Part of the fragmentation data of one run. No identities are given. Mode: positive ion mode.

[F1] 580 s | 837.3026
mass_to_charge <- c(833.534, 835.590, 834.477, 834.546, 226.958, 145.067, 331.192, 833.587, 821.535, 835.526, 148.074, 162.102, 419.238, 138.104)
rel_int <- c(999, 894, 876, 859, 701, 692, 684, 613, 596, 543, 517, 517, 508, 491)

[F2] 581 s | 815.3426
mass_to_charge <- c(813.547, 812.534, 811.531, 463.266, 306.211, 419.241)
rel_int <- c(999, 157, 136, 25, 24, 21)

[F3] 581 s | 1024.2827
mass_to_charge <- c(1021.621, 654.318, 1019.674, 1022.546, 653.306, 1022.701, 1022.597, 439.282, 516.764, 561.317, 411.241, 837.490, 894.487, 471.432)
rel_int <- c(999, 610, 610, 536, 507, 426, 411, 404, 397, 382, 375, 375, 375, 367)

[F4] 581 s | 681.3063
mass_to_charge <- c(679.476, 565.440, 507.435, 566.453, 563.421, 679.412, 313.271, 559.263, 635.455, 636.450, 151.080, 600.421, 663.484, 387.306)
rel_int <- c(999, 547, 271, 251, 240, 223, 220, 218, 218, 209, 181, 181, 179, 176)

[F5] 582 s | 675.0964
mass_to_charge <- c(535.270, 536.276, 557.252, 673.469, 602.247, 558.256, 549.280, 632.288, 603.256, 573.250, 537.271, 461.241, 360.332, 466.525)
rel_int <- c(999, 415, 375, 288, 258, 152, 142, 130, 129, 125, 102, 96, 92, 90)

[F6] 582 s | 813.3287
mass_to_charge <- c(811.533, 809.488, 809.539, 419.247, 165.092, 810.521, 439.296, 629.481, 810.596, 197.118, 475.359, 377.318, 617.459, 657.493)
rel_int <- c(999, 156, 137, 102, 99, 99, 95, 88, 87, 81, 77, 71, 67, 67)

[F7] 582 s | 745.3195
mass_to_charge <- c(743.505, 742.495, 741.485, 709.376, 631.372, 724.549, 742.590, 371.183, 427.336, 743.395)
rel_int <- c(999, 157, 113, 32, 27, 26, 26, 24, 23, 22)

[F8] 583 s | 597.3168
mass_to_charge <- c(373.263, 374.268, 595.409, 251.153, 156.082, 252.152, 578.473, 185.107, 576.456, 171.092, 252.229, 190.125, 194.095, 236.132)
rel_int <- c(999, 324, 267, 242, 178, 173, 173, 140, 133, 121, 118, 115, 102, 98)

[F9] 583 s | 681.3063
mass_to_charge <- c(679.467, 661.467, 663.484, 664.493, 678.501, 194.128, 407.147, 159.116, 677.284, 677.446, 517.443, 540.366, 616.455, 278.255)
rel_int <- c(999, 259, 182, 147, 145, 140, 138, 136, 136, 131, 125, 125, 125, 123)

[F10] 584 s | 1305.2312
mass_to_charge <- c(653.296, 654.297, 655.301, 636.287, 609.313, 280.194, 653.398, 401.159, 257.122, 313.077, 652.162, 655.360, 675.287, 582.293)
rel_int <- c(999, 329, 115, 63, 60, 57, 57, 51, 48, 48, 48, 48, 48, 48)

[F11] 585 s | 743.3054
mass_to_charge <- c(741.490, 724.349, 740.481, 723.543, 705.528, 740.568, 725.339, 687.518, 155.068, 741.416, 739.480, 285.236, 723.466, 109.065)
rel_int <- c(999, 86, 77, 67, 64, 61, 56, 54, 51, 47, 46, 46, 45, 44)

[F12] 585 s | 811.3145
mass_to_charge <- c(809.537, 439.307, 808.544, 807.556, 347.258, 418.321, 809.451, 421.287, 629.477, 419.242, 432.342, 230.189, 558.252, 313.273)
rel_int <- c(999, 737, 672, 348, 303, 279, 276, 255, 245, 227, 224, 214, 210, 207)

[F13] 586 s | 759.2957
mass_to_charge <- c(757.520, 756.573, 755.495, 756.482, 707.428, 465.244, 497.303, 744.573, 741.483, 186.957, 161.095, 648.123, 184.962, 756.533)
rel_int <- c(999, 509, 467, 395, 377, 365, 365, 359, 353, 341, 335, 335, 329, 329)

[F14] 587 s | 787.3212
mass_to_charge <- c(419.242, 420.241, 391.281, 784.601, 606.515, 785.537, 783.514, 784.491, 590.498, 392.294, 696.467, 133.076, 300.287, 611.468)
rel_int <- c(999, 320, 292, 170, 157, 157, 127, 122, 117, 111, 108, 103, 103, 99)

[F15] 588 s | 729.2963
mass_to_charge <- c(727.491, 726.478, 563.456, 321.172, 660.471, 725.448, 726.406, 295.155, 291.191, 726.558, 726.806, 477.349, 691.499, 153.056)
rel_int <- c(999, 497, 425, 393, 393, 330, 326, 316, 312, 312, 303, 298, 294, 285)

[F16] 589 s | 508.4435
mass_to_charge <- c(506.467, 361.300, 331.257, 506.351, 491.805, 248.178, 278.239, 395.243, 460.227, 111.045, 228.983, 242.152, 282.043, 317.204)
rel_int <- c(999, 908, 848, 848, 817, 787, 772, 757, 757, 727, 727, 681, 681, 681)

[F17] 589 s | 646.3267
mass_to_charge <- c(644.487, 643.468, 330.323, 155.076, 614.480, 644.444, 217.096, 231.138, 559.302, 643.433, 284.155, 345.311, 569.438, 149.100)
rel_int <- c(999, 752, 666, 655, 634, 623, 612, 612, 602, 591, 580, 580, 570, 559)

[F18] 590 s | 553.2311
mass_to_charge <- c(551.392, 550.629, 176.123, 485.344, 417.245, 544.883, 336.271, 207.142, 99.053, 272.704, 543.376, 262.131, 237.149, 167.071)
rel_int <- c(999, 303, 135, 124, 116, 116, 111, 109, 107, 105, 105, 103, 101, 99)

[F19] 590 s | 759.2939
mass_to_charge <- c(757.518, 756.541, 756.478, 757.396, 177.102, 384.064, 745.059, 197.180, 289.979, 549.249, 178.091, 209.111, 757.593, 419.378)
rel_int <- c(999, 283, 143, 112, 110, 101, 101, 99, 99, 99, 97, 97, 97, 91)

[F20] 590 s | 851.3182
mass_to_charge <- c(849.529, 847.517, 263.202, 665.400, 497.312, 848.575, 781.500, 848.523, 833.531, 729.441, 448.293, 466.521, 522.594, 720.386)
rel_int <- c(999, 762, 337, 307, 301, 301, 284, 284, 274, 264, 257, 251, 247, 224)

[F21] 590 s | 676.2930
mass_to_charge <- c(250.157, 674.597, 674.546, 328.212, 454.300, 319.193, 674.466, 157.045, 535.278, 674.522, 476.335, 264.249, 502.308, 133.104)
rel_int <- c(999, 813, 805, 698, 681, 637, 637, 610, 601, 575, 566, 531, 531, 504)

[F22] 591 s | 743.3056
mass_to_charge <- c(741.490, 605.361)
rel_int <- c(999, 172)

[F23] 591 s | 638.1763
mass_to_charge <- c(610.353, 475.249, 517.262, 461.233, 462.240, 447.218, 611.356, 559.272, 476.255, 434.248, 489.269, 612.352, 433.206, 518.265)
rel_int <- c(999, 747, 699, 506, 437, 378, 354, 312, 294, 276, 254, 248, 245, 232)

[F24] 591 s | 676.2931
mass_to_charge <- c(476.331, 560.350, 674.532, 418.294, 674.618, 672.465, 674.463, 320.257, 121.027, 168.098, 152.035, 323.217, 348.319, 673.467)
rel_int <- c(999, 771, 568, 542, 443, 435, 423, 355, 320, 301, 294, 286, 286, 275)

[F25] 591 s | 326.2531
mass_to_charge <- c(256.264, 55.918, 251.112, 172.173, 273.114, 311.169, 236.087, 310.130, 145.142, 249.880, 140.111, 224.175, 95.083, 130.125)
rel_int <- c(999, 308, 288, 268, 268, 268, 257, 257, 247, 242, 232, 232, 227, 227)

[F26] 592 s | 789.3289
mass_to_charge <- c(787.531, 313.276, 786.578, 786.538, 314.283, 419.240, 611.469, 149.100, 367.217, 535.277, 785.547, 466.527, 373.238, 139.126)
rel_int <- c(999, 222, 210, 162, 160, 155, 151, 149, 128, 117, 117, 113, 107, 102)

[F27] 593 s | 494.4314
mass_to_charge <- c(242.281, 270.319, 477.344, 492.447, 457.201, 371.681, 97.107, 348.060, 380.289, 453.172, 146.059, 213.086, 404.414, 491.068)
rel_int <- c(999, 708, 608, 583, 533, 450, 441, 441, 441, 441, 433, 433, 408, 408)

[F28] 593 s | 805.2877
mass_to_charge <- c(351.216, 802.549, 678.424, 787.490, 719.429, 803.477, 497.304, 339.283, 802.621, 788.475, 137.061, 552.288, 243.091, 720.430)
rel_int <- c(999, 906, 889, 856, 847, 831, 797, 781, 781, 764, 722, 722, 680, 646)

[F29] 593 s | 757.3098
mass_to_charge <- c(712.394, 755.547, 755.494, 754.487, 755.510, 754.616, 755.455, 313.327, 267.233, 713.376, 711.367, 348.260, 755.359, 230.189)
rel_int <- c(999, 926, 788, 634, 625, 609, 593, 544, 520, 495, 487, 455, 447, 438)

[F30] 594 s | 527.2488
mass_to_charge <- c(524.606, 524.354, 525.378, 523.601, 525.291, 313.145, 524.868, 525.610, 512.477, 242.143, 254.135, 298.165, 105.072, 210.116)
rel_int <- c(999, 538, 531, 444, 371, 298, 243, 215, 212, 205, 191, 187, 184, 177)

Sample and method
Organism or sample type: Cyanobacteria
Mass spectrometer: maXis
Preparation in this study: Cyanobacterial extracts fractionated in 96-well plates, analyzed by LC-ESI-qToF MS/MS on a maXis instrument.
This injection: method: LC-ESI-qToF MS/MS, maXis
Dataset: Cyanobacteria
Accession: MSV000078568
